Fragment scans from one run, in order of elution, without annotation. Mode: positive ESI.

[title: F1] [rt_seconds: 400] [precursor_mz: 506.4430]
506.4421 10, 504.4127 4, 461.3721 6, 386.3145 5
312.2992 21, 311.2954 100, 280.2625 5, 227.1464 4
226.1345 4, 188.0657 4, 155.1066 4, 149.1379 4
149.1091 6, 147.1215 4, 139.1063 5, 132.0497 4
105.0695 4, 97.0992 4
END

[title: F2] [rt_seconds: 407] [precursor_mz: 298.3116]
298.3103 100, 281.1931 3, 245.1606 3, 214.1729 5
203.1791 7, 199.1475 3, 194.1066 3, 155.0886 4
143.0835 4, 142.0737 4, 141.0665 5, 129.0732 3
125.1330 5, 116.1076 4, 111.1156 4, 102.0876 7
100.0777 4, 95.0817 5
END

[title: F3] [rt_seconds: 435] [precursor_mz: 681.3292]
681.3305 100, 595.3248 14, 594.3232 33, 593.3096 12
580.3029 9, 579.2921 13, 566.2834 7, 565.2892 13
538.5193 6, 522.2980 6, 521.2881 11, 494.2586 7
493.2617 21, 465.2284 7, 448.2592 8, 433.2426 7
405.2066 7, 404.1968 6
END

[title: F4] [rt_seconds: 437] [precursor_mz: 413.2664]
413.2606 100, 411.3321 15, 399.3691 10, 397.3546 10
396.3292 10, 395.3664 9, 378.1422 10, 311.2914 11
309.3003 10, 301.1357 25, 299.2374 11, 253.2090 14
251.1772 10, 247.1481 10, 187.1419 11, 177.1557 10
142.0781 9, 95.0736 9
END

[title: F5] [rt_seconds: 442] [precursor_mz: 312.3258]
312.3236 100, 219.2133 4, 215.1781 3, 209.1864 4
184.1250 4, 171.1759 4, 171.1368 3, 140.0217 3
139.1149 5, 138.1369 3, 121.1003 4, 121.0678 4
117.0721 4, 116.1080 6, 109.1006 3, 99.1134 6
97.1029 4, 83.0855 5
END

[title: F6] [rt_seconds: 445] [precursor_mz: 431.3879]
431.3905 61, 429.3753 5, 429.3178 2, 373.3420 3
333.2819 2, 174.1041 2, 167.0668 2, 121.0997 3
116.9938 12, 98.9842 100, 95.0849 4, 85.1021 2
85.0284 12, 81.0692 3
END

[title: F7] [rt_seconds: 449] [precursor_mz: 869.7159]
436.3623 6, 435.3593 23, 267.1721 19, 116.9943 9
98.9843 100
END

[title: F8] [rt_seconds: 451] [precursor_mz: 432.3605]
432.3584 4, 191.1064 13, 164.0830 4, 116.9946 10
98.9842 100
END

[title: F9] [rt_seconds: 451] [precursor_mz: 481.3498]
481.3493 100, 479.5267 1, 478.4394 2, 464.4444 1
453.3234 2, 435.3556 1, 267.1724 1, 264.2685 4
250.1110 1, 226.2237 2, 208.2058 2, 163.1536 1
147.1068 1, 119.0611 1, 116.9931 2, 100.9908 1
98.9838 18, 95.0881 1
END

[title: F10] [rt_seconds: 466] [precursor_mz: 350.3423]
350.3389 100, 322.2485 4, 310.2768 3, 303.1484 3
286.1262 3, 285.1792 4, 207.2131 4, 189.1322 3
171.1335 3, 157.0985 3, 152.1095 4, 148.1078 7
139.0886 5, 138.0885 7, 122.1022 4, 112.0746 6
109.1032 3, 86.0938 10
END

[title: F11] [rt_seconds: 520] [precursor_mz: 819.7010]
816.6221 2, 436.3645 5, 435.3580 22, 387.3480 6
386.3491 20, 385.3471 100, 367.3357 3, 312.3019 2
311.2912 8, 267.1686 10, 241.1966 2, 217.1555 2
175.1321 3, 163.1485 3, 116.9940 7, 109.0653 10
98.9839 76, 97.0642 10
END

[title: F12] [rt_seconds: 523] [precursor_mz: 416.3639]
416.3639 100, 414.3781 2, 205.1218 3, 191.1071 11
177.0905 7, 165.0901 2, 163.0741 2, 152.0799 11
151.0751 94, 150.0671 12, 149.0965 2, 135.0789 4
123.0796 7, 122.0730 3, 95.0854 3
END

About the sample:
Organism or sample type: Homo sapiens
Acquired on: maXis
Extract: 90% ethanol
Material: feces (swab extract)
Data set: AMG 500 09202016
